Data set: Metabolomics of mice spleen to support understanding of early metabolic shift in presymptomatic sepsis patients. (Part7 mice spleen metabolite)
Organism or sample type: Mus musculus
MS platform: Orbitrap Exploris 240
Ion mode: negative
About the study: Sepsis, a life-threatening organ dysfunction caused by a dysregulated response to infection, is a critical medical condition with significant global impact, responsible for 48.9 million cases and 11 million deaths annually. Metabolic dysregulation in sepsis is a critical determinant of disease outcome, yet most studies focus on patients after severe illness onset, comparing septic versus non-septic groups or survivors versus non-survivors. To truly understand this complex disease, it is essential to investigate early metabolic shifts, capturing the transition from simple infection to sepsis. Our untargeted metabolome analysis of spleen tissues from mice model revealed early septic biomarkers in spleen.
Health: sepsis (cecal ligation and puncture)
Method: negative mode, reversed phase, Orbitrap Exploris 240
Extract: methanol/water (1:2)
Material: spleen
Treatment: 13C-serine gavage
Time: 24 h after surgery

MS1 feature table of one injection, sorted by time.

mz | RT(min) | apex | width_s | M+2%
384.861 | 9.54 | 6.8e4 | 217 | -
223.901 | 9.56 | 1.3e5 | 22 | -
661.385 | 9.59 | 7.4e4 | 4 | -
102.934 | 9.59 | 6.9e4 | 7 | -
538.316 | 9.59 | 6.1e4 | 7 | -
222.950 | 9.62 | 7.8e4 | 68 | -
102.933 | 9.62 | 7.4e4 | 5 | -
705.410 | 9.62 | 6.7e4 | 4 | -
219.951 | 9.67 | 1.0e5 | 14 | -
115.921 | 9.77 | 1.7e5 | 5 | -
200.859 | 9.77 | 8.9e4 | 3 | -
212.911 | 9.77 | 8.4e4 | 6 | -
223.901 | 9.78 | 1.2e5 | 7 | -
219.951 | 9.80 | 9.7e4 | 14 | -
102.934 | 9.83 | 7.0e4 | 8 | -
223.901 | 9.93 | 1.1e5 | 7 | -
462.878 | 9.96 | 9.5e4 | 216 | -
102.934 | 9.98 | 7.7e4 | 7 | -
612.331 | 9.98 | 7.1e4 | 5 | -
606.039 | 9.99 | 4.4e5 | 4 | 29
596.010 | 9.99 | 2.1e5 | 3 | 55
223.902 | 10.03 | 1.0e5 | 6 | -
407.188 | 10.04 | 1.5e5 | 6 | -
564.331 | 10.05 | 2.9e5 | 4 | -
485.130 | 10.05 | 6.6e4 | 5 | -
328.098 | 10.06 | 2.5e5 | 4 | -
341.076 | 10.06 | 9.0e4 | 3 | -
390.098 | 10.06 | 6.2e4 | 4 | -
200.859 | 10.10 | 7.8e4 | 5 | -
102.934 | 10.12 | 7.1e4 | 10 | -
219.951 | 10.14 | 1.0e5 | 24 | -
529.802 | 10.17 | 2.8e5 | 3 | -
515.823 | 10.17 | 8.5e4 | 5 | -
381.232 | 10.27 | 4.2e5 | 5 | -
102.934 | 10.27 | 7.5e4 | 5 | -
223.901 | 10.30 | 1.2e5 | 20 | -
223.901 | 10.40 | 1.2e5 | 17 | -
219.951 | 10.40 | 9.4e4 | 15 | -
102.934 | 10.42 | 8.0e4 | 13 | -
134.895 | 10.43 | 1.0e5 | 7 | -
425.258 | 10.47 | 2.5e5 | 5 | -
222.950 | 10.60 | 8.4e4 | 22 | -
469.284 | 10.61 | 1.8e5 | 5 | -
102.934 | 10.63 | 8.2e4 | 9 | -
219.951 | 10.67 | 1.1e5 | 27 | -
513.311 | 10.73 | 1.1e5 | 5 | -
223.901 | 10.76 | 1.2e5 | 18 | -
321.211 | 10.79 | 8.5e4 | 5 | -
102.934 | 10.85 | 7.7e4 | 26 | -
622.761 | 10.87 | 6.1e4 | 11 | -
223.902 | 11.00 | 1.3e5 | 19 | -
219.951 | 11.05 | 1.0e5 | 34 | -
241.914 | 11.11 | 7.0e4 | 20 | -
102.933 | 11.13 | 8.1e4 | 6 | -
223.901 | 11.18 | 1.2e5 | 10 | -
219.950 | 11.20 | 9.1e4 | 5 | -
102.933 | 11.22 | 7.3e4 | 6 | -
101.941 | 11.28 | 3.5e5 | 197 | -
200.859 | 11.28 | 9.5e4 | 4 | -
183.856 | 11.28 | 9.2e4 | 3 | -
102.933 | 11.31 | 7.3e4 | 6 | -
223.901 | 11.34 | 1.2e5 | 13 | -
102.933 | 11.39 | 6.2e4 | 6 | -
219.951 | 11.51 | 1.1e5 | 19 | -
102.934 | 11.64 | 7.1e4 | 12 | -
219.951 | 11.67 | 1.0e5 | 19 | -
83.931 | 11.68 | 6.1e4 | 47 | -
102.933 | 11.73 | 6.7e4 | 5 | -
680.058 | 11.76 | 9.7e4 | 5 | 35
511.829 | 11.77 | 7.1e4 | 40 | -
670.029 | 11.77 | 6.1e4 | 5 | -
102.934 | 11.80 | 6.7e4 | 4 | -
102.934 | 11.92 | 7.4e4 | 7 | -
223.901 | 11.95 | 1.3e5 | 34 | -
102.934 | 12.00 | 8.0e4 | 6 | -
223.901 | 12.01 | 1.2e5 | 14 | -
200.859 | 12.01 | 6.9e4 | 11 | -
102.933 | 12.09 | 8.0e4 | 3 | -
102.933 | 12.22 | 7.1e4 | 7 | -
123.902 | 12.28 | 2.5e5 | 266 | -
133.907 | 12.28 | 1.8e5 | 257 | -
241.914 | 12.28 | 7.4e4 | 9 | -
102.933 | 12.30 | 8.0e4 | 3 | -
145.941 | 12.30 | 7.3e4 | 140 | -
223.901 | 12.34 | 1.3e5 | 30 | -
219.951 | 12.34 | 1.3e5 | 38 | -
464.164 | 12.41 | 8.9e4 | 6 | -
145.923 | 12.44 | 9.8e4 | 8 | -
175.962 | 12.44 | 7.9e4 | 11 | -
474.193 | 12.45 | 7.3e4 | 10 | -
219.951 | 12.73 | 1.2e5 | 16 | -
102.934 | 12.73 | 7.3e4 | 5 | -
219.951 | 12.79 | 1.2e5 | 7 | -
102.934 | 12.82 | 6.9e4 | 6 | -
223.901 | 12.88 | 1.3e5 | 26 | -
102.934 | 12.92 | 7.3e4 | 9 | -
219.951 | 12.95 | 1.3e5 | 21 | -
102.949 | 12.97 | 4.1e5 | 149 | -
175.962 | 12.97 | 6.6e4 | 10 | -
474.193 | 13.00 | 1.0e5 | 7 | -
454.135 | 13.01 | 2.5e5 | 6 | 71
464.164 | 13.01 | 2.3e5 | 6 | 35
766.053 | 13.02 | 6.5e4 | 6 | -
477.141 | 13.03 | 7.7e4 | 7 | -
102.934 | 13.09 | 8.2e4 | 15 | -
200.859 | 13.11 | 9.8e4 | 3 | -
102.934 | 13.26 | 8.4e4 | 6 | -
219.951 | 13.30 | 1.2e5 | 15 | -
191.932 | 13.34 | 6.4e4 | 28 | -
241.914 | 13.35 | 8.0e4 | 5 | -
133.907 | 13.42 | 1.6e5 | 3 | -
102.934 | 13.43 | 8.4e4 | 3 | -
223.902 | 13.52 | 1.6e5 | 52 | -
534.781 | 13.67 | 6.6e4 | 44 | -
102.934 | 13.79 | 8.9e4 | 14 | -
223.902 | 13.81 | 1.2e5 | 16 | -
102.933 | 13.88 | 6.2e4 | 5 | -
102.934 | 13.96 | 8.5e4 | 18 | -
223.902 | 14.06 | 1.3e5 | 9 | -
175.962 | 14.11 | 6.5e4 | 25 | -
145.923 | 14.27 | 1.4e5 | 3 | -
200.859 | 14.27 | 1.2e5 | 5 | -
223.902 | 14.34 | 1.4e5 | 26 | -
462.878 | 14.40 | 1.0e5 | 18 | -
470.198 | 14.41 | 8.4e4 | 10 | -
464.164 | 14.42 | 2.3e5 | 12 | -
454.135 | 14.42 | 1.6e5 | 14 | 57
466.161 | 14.42 | 7.6e4 | 14 | -
633.167 | 14.42 | 6.7e4 | 11 | -
474.193 | 14.44 | 3.2e5 | 13 | -
425.170 | 14.44 | 2.7e5 | 11 | -
383.190 | 14.44 | 1.8e5 | 9 | -
402.163 | 14.44 | 1.5e5 | 11 | -
444.106 | 14.44 | 8.6e4 | 13 | -
487.170 | 14.44 | 7.3e4 | 13 | -
440.155 | 14.44 | 7.2e4 | 11 | -
410.198 | 14.44 | 6.9e4 | 7 | -
404.161 | 14.44 | 6.3e4 | 9 | -
460.213 | 14.45 | 1.7e5 | 13 | -
473.191 | 14.45 | 6.4e4 | 14 | -
450.184 | 14.46 | 1.3e5 | 13 | 35
445.239 | 14.46 | 6.5e4 | 16 | -
102.934 | 14.65 | 7.6e4 | 12 | -
223.901 | 14.68 | 1.2e5 | 7 | -
102.933 | 14.81 | 6.7e4 | 4 | -
223.901 | 14.84 | 1.2e5 | 12 | -
102.934 | 14.90 | 8.4e4 | 7 | -
